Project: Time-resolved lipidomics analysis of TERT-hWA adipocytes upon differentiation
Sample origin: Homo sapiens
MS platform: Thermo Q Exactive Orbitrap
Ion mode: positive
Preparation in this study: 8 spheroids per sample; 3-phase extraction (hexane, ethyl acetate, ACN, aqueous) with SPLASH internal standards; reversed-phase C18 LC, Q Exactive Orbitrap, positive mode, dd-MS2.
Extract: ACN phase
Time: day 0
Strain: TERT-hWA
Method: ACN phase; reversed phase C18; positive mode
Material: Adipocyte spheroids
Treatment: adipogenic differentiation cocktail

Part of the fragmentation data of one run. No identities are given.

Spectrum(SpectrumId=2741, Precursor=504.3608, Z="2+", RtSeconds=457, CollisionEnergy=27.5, productMz=np.array([73.5815, 79.1159, 85.6234, 90.8276, 96.9223, 97.0077, 107.4939, 123.5489, 124.2434, 133.0859, 157.1601, 164.9209, 231.8477, 232.9081, 242.9268, 300.8958, 347.1775, 368.8841, 403.2404, 405.4500, 407.2351, 459.3023, 463.2990, 555.4164, 675.1508, 698.0489, 758.3727, 838.4119, 969.9495, 1000.0436, 1000.9651]), height=np.array([3, 3, 3, 3, 9, 11, 3, 3, 3, 4, 3, 16, 3, 100, 3, 84, 29, 5, 25, 3, 6, 9, 4, 3, 4, 4, 4, 3, 3, 5, 3]))

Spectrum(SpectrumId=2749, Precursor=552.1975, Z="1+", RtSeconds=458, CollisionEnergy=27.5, productMz=np.array([91.0580, 94.1177, 97.0059, 97.0084, 182.0925, 222.8799, 223.0642, 232.9088, 239.0946, 281.0490, 285.0099, 287.7584, 290.8671, 299.0627, 318.9602, 345.0678, 355.0704, 359.0289, 415.1284]), height=np.array([36, 9, 16, 17, 11, 15, 55, 16, 22, 11, 16, 9, 15, 59, 11, 12, 100, 27, 13]))

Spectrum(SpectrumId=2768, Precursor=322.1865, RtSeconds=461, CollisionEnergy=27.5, productMz=np.array([54.0157, 97.0059, 97.0086, 101.0600, 111.0740, 157.0499, 157.8707, 161.0803, 173.8125, 187.0970, 187.8065, 195.1183, 237.7644, 299.0619]), height=np.array([46, 74, 100, 58, 49, 76, 58, 55, 54, 77, 47, 52, 51, 79]))

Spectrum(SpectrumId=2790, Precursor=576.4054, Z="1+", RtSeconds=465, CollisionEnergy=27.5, productMz=np.array([57.0708, 90.9773, 97.0084, 158.9645, 226.9515, 335.1290, 373.1809, 391.1909, 429.2434, 447.2537, 485.3045]), height=np.array([6, 7, 9, 3, 4, 4, 21, 100, 49, 52, 3]))

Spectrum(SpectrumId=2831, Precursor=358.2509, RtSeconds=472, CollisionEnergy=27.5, productMz=np.array([63.0039, 91.0549, 96.9225, 97.0057, 97.0090, 133.1242, 149.0237, 159.0196, 164.9208, 169.1207, 175.0160, 208.2667, 215.0835, 222.8795, 232.9081, 275.1404]), height=np.array([8, 85, 7, 23, 17, 7, 49, 8, 100, 7, 9, 7, 49, 73, 32, 15]))

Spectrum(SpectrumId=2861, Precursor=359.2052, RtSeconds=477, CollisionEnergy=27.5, productMz=np.array([54.0015, 75.1041, 80.0667, 80.9487, 91.0549, 95.1321, 96.9225, 97.0064, 97.0091, 149.0234, 162.8806, 164.9209, 222.8795, 232.9081, 290.8683, 341.2112]), height=np.array([4, 3, 3, 4, 8, 3, 8, 10, 3, 4, 3, 100, 64, 22, 5, 8]))

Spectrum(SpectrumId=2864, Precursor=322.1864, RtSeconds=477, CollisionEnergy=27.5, productMz=np.array([62.9195, 77.0977, 85.0999, 94.9931, 95.0174, 97.0062, 97.0090, 104.9069, 111.0444, 112.1281, 145.1229, 157.0501, 166.1465, 187.0968]), height=np.array([34, 34, 31, 34, 34, 75, 47, 36, 39, 34, 36, 51, 37, 100]))

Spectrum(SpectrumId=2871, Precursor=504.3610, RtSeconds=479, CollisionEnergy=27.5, productMz=np.array([89.0605, 96.9224, 97.0065, 97.0094, 106.9510, 112.8926, 161.8456, 164.9206, 207.7733, 232.9082, 268.1825, 291.1151, 300.8959, 347.1782, 368.8828, 392.1963, 396.2575, 403.2403, 407.2368, 446.9337, 458.4973]), height=np.array([4, 11, 13, 4, 5, 4, 4, 27, 4, 100, 4, 7, 50, 31, 5, 4, 4, 10, 5, 6, 4]))

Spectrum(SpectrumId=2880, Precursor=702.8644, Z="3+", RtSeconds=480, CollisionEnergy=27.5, productMz=np.array([158.9643, 184.0737, 226.9519, 294.9392, 362.9270, 430.9142]), height=np.array([13, 10, 100, 7, 22, 6]))

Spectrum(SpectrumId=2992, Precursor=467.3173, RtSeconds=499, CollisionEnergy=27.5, productMz=np.array([69.0708, 80.9487, 90.9773, 95.0616, 97.0080, 110.1066, 155.8474, 237.2137, 238.2008, 304.2502, 321.3141, 327.1067, 409.2632, 467.3174]), height=np.array([4, 4, 7, 4, 11, 3, 4, 4, 3, 4, 4, 4, 4, 100]))

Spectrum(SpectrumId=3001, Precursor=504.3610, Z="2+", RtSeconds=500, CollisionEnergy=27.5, productMz=np.array([71.2884, 96.9223, 97.0060, 97.0091, 102.1283, 106.9511, 164.9205, 174.9388, 232.9083, 242.9258, 300.8958, 305.3176, 339.7164, 347.1775, 366.7476, 368.8834, 403.2403, 407.2341, 429.0661, 459.3024, 463.2986, 684.1484, 901.3371]), height=np.array([3, 7, 8, 6, 3, 4, 18, 4, 100, 3, 84, 4, 3, 31, 3, 11, 19, 5, 3, 7, 9, 3, 4]))

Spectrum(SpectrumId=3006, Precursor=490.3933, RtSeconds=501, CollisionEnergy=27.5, productMz=np.array([59.9366, 66.0818, 66.0834, 66.0851, 82.9455, 86.0377, 90.9773, 97.0060, 117.0357, 135.8764, 136.1250, 150.0040, 151.1676, 158.9643, 199.7713, 218.9200, 226.9519, 306.8519, 324.6603, 364.8106]), height=np.array([8, 19, 100, 17, 47, 8, 84, 25, 9, 9, 10, 10, 8, 64, 10, 87, 73, 27, 10, 9]))

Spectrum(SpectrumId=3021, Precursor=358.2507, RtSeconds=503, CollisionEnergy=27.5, productMz=np.array([55.0819, 63.8829, 77.1105, 91.0549, 94.9459, 97.0062, 97.0089, 149.0236, 159.0209, 164.9208, 191.0707, 209.0811, 210.0603, 215.0833, 222.8795, 231.0779, 232.9077, 238.1783, 275.1408, 283.7201]), height=np.array([7, 6, 6, 63, 7, 13, 9, 32, 9, 100, 10, 12, 8, 32, 58, 7, 12, 6, 8, 7]))

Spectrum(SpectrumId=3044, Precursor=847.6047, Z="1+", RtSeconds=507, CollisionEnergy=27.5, productMz=np.array([67.0551, 69.0707, 71.0863, 81.0706, 83.0864, 85.1018, 90.9774, 95.0862, 97.0075, 97.1018, 109.1017, 121.1017, 135.1171, 225.2219, 254.2867, 272.2974, 570.5484]), height=np.array([5, 4, 5, 8, 4, 4, 3, 10, 8, 3, 4, 4, 4, 5, 5, 10, 100]))

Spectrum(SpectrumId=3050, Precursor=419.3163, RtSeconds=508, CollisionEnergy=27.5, productMz=np.array([50.0153, 57.0708, 71.0864, 79.9912, 85.1019, 90.9773, 95.9067, 97.0073, 149.0236, 164.9207, 167.0347, 191.0711, 193.0618, 209.0807, 222.8798, 248.1249, 251.0472, 291.3017, 343.2369, 348.0418]), height=np.array([5, 52, 100, 6, 63, 8, 6, 31, 63, 20, 14, 9, 6, 17, 8, 6, 9, 7, 6, 7]))

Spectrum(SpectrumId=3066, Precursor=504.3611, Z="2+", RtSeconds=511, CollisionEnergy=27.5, productMz=np.array([96.0682, 96.9222, 97.0084, 97.6926, 97.9737, 164.9210, 190.7176, 232.9082, 244.1539, 291.1155, 300.8958, 347.1775, 366.6857, 368.8831, 403.2405, 407.2348, 459.3043, 463.2984, 554.1574, 930.4376, 938.3412]), height=np.array([3, 5, 15, 3, 4, 14, 3, 94, 3, 4, 100, 30, 4, 5, 19, 5, 6, 8, 4, 4, 4]))

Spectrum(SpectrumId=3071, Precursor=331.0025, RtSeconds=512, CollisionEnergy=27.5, productMz=np.array([80.9486, 97.0059, 98.9848, 100.9891, 116.9952, 159.0420, 174.9929, 176.9897]), height=np.array([5, 5, 100, 3, 3, 17, 3, 12]))

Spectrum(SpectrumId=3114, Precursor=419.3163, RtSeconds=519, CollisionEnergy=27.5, productMz=np.array([57.0708, 65.0456, 71.0864, 85.1019, 89.9501, 97.0073, 105.8952, 128.1381, 147.9983, 149.0236, 164.9209, 167.0344, 191.0708, 193.8506, 209.0817, 210.8662, 228.7572, 232.9085, 251.0463, 337.3998, 344.8495, 351.2731, 389.3436]), height=np.array([40, 5, 100, 46, 4, 42, 4, 4, 7, 62, 12, 5, 8, 4, 7, 4, 9, 6, 6, 6, 4, 5, 5]))

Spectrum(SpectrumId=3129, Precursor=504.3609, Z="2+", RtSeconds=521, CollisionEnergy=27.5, productMz=np.array([70.7549, 79.9983, 82.8328, 83.0756, 93.7129, 96.9221, 97.0068, 108.4320, 116.3676, 128.9537, 133.0863, 155.6187, 164.9207, 178.6884, 183.4018, 187.0524, 193.9738, 226.9520, 232.9083, 234.2562, 235.6799, 280.9074, 300.8959, 347.1770, 368.8835, 394.5636, 395.3743, 403.2410, 407.2346, 409.3348, 459.3020, 463.2973, 526.4206]), height=np.array([3, 4, 4, 4, 4, 6, 25, 4, 4, 7, 4, 4, 15, 5, 4, 4, 4, 6, 92, 5, 4, 4, 100, 41, 7, 4, 5, 22, 8, 4, 13, 9, 5]))

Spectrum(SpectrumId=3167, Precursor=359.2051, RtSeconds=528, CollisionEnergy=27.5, productMz=np.array([80.9485, 91.0548, 93.8853, 96.9223, 97.0077, 164.9209, 191.2472, 222.8796, 228.0959, 232.9083, 279.7665, 341.2112]), height=np.array([11, 9, 5, 9, 48, 100, 5, 63, 5, 21, 7, 9]))

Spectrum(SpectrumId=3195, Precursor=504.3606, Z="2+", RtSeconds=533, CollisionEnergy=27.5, productMz=np.array([72.3641, 86.8380, 96.9224, 97.0062, 97.0088, 114.6854, 128.9540, 139.1760, 148.0078, 164.9209, 169.8453, 182.7139, 189.3730, 208.1761, 232.8970, 232.9081, 236.9053, 242.9245, 254.1425, 295.0486, 300.8957, 344.8433, 347.1778, 368.8833, 389.8178, 403.2410, 407.2342, 459.3036, 463.2991, 484.3855, 566.2261, 743.6595, 830.6952, 833.7022, 939.1732, 990.4202]), height=np.array([4, 4, 14, 7, 5, 4, 5, 4, 4, 21, 4, 4, 5, 4, 14, 94, 5, 5, 4, 4, 100, 4, 35, 8, 4, 23, 10, 8, 6, 5, 5, 5, 5, 5, 4, 5]))

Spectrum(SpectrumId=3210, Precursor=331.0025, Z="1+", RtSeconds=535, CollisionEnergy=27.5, productMz=np.array([66.0799, 80.9485, 97.0059, 97.0091, 98.9847, 159.0418, 174.9927, 176.9897]), height=np.array([14, 5, 4, 3, 100, 20, 7, 11]))

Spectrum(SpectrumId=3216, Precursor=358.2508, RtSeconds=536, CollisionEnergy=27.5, productMz=np.array([58.8905, 59.0501, 91.0548, 92.8929, 96.9222, 97.0061, 117.9533, 149.0236, 159.0206, 164.9208, 167.0336, 179.8779, 191.0707, 191.8321, 215.0834, 222.8793, 232.9084, 255.0883, 271.1459, 275.1412, 341.8487]), height=np.array([6, 7, 75, 6, 10, 10, 6, 33, 7, 100, 7, 6, 9, 6, 32, 62, 22, 6, 8, 8, 7]))

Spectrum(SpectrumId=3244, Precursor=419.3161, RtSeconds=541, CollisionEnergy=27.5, productMz=np.array([57.0708, 71.0864, 80.9488, 85.1019, 97.0077, 112.8746, 147.9986, 149.0236, 164.9209, 167.0342, 176.8533, 191.0709, 209.0812, 222.8795, 224.8762, 247.7695]), height=np.array([41, 100, 5, 50, 12, 5, 12, 69, 11, 7, 5, 7, 9, 8, 9, 5]))

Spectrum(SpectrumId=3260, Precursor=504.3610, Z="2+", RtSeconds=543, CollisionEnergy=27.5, productMz=np.array([72.0985, 89.0607, 96.9224, 97.0058, 97.0093, 108.2498, 115.3098, 118.4167, 148.6235, 164.9210, 174.9381, 177.6115, 177.9816, 210.5232, 229.3858, 232.9083, 242.9261, 276.3380, 281.5790, 300.8959, 306.8285, 347.1778, 368.8826, 399.5279, 403.2406, 407.2337, 424.8284, 432.2966, 463.2979, 519.3577, 538.9106, 574.5537, 640.3759]), height=np.array([3, 3, 11, 15, 9, 3, 3, 3, 3, 16, 4, 3, 3, 4, 3, 100, 7, 3, 4, 83, 3, 26, 9, 4, 20, 4, 4, 4, 7, 4, 3, 3, 4]))

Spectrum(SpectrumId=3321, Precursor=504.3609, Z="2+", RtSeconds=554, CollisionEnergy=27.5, productMz=np.array([74.3466, 75.6239, 89.0604, 96.9225, 97.0079, 102.1283, 106.9511, 107.0710, 118.1050, 120.9017, 140.6776, 151.0968, 164.9209, 230.6529, 232.9081, 300.8958, 336.4876, 347.1777, 368.8833, 392.5172, 403.2415, 407.2345, 463.2984, 562.7111, 656.2981, 759.1061, 774.2665, 893.0921, 913.7339]), height=np.array([3, 4, 10, 10, 11, 4, 7, 4, 4, 3, 4, 30, 16, 4, 100, 76, 4, 31, 12, 4, 19, 6, 10, 4, 4, 5, 5, 4, 4]))

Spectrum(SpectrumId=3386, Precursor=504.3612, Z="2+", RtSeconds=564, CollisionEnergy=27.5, productMz=np.array([69.8898, 89.0603, 94.5283, 96.9224, 97.0055, 97.0091, 117.0723, 125.5811, 143.3332, 151.0968, 164.9209, 185.2613, 185.4444, 229.2747, 232.9082, 242.9266, 291.1156, 300.8959, 320.2743, 340.3086, 347.1776, 361.2137, 368.8835, 403.2408, 407.2344, 422.0356, 459.3017, 463.2978, 496.7941, 527.7648, 551.3733, 662.7525, 782.9631]), height=np.array([3, 12, 3, 9, 13, 13, 3, 3, 3, 36, 16, 3, 3, 6, 100, 5, 4, 92, 4, 4, 30, 4, 11, 18, 7, 4, 5, 5, 4, 4, 4, 4, 3]))

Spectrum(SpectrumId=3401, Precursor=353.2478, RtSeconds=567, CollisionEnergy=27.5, productMz=np.array([57.0708, 62.9826, 80.9486, 90.9773, 97.0067, 148.9356, 158.9644, 216.9234, 241.1229, 293.1728, 297.1855]), height=np.array([66, 5, 100, 98, 12, 5, 48, 12, 12, 6, 60]))

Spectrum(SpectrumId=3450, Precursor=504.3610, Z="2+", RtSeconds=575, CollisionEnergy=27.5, productMz=np.array([70.6586, 86.8875, 89.0602, 96.9224, 97.0058, 97.0089, 99.0598, 116.1590, 151.0968, 164.9208, 167.0561, 174.9387, 199.1583, 217.9314, 224.3394, 226.2550, 232.9082, 242.9258, 274.4163, 287.7073, 299.0621, 300.0617, 300.8960, 347.1773, 361.6039, 368.8831, 403.2403, 407.2380, 459.3021, 463.2980, 599.8325, 605.0725, 762.4733, 835.3123, 855.4731, 866.1433]), height=np.array([3, 3, 4, 10, 6, 6, 3, 4, 4, 16, 5, 3, 4, 4, 3, 3, 100, 5, 4, 3, 7, 5, 92, 26, 4, 8, 15, 4, 5, 5, 4, 4, 4, 4, 4, 4]))

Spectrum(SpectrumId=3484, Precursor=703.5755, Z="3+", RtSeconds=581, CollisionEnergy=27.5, productMz=np.array([184.0738]), height=np.array([100]))
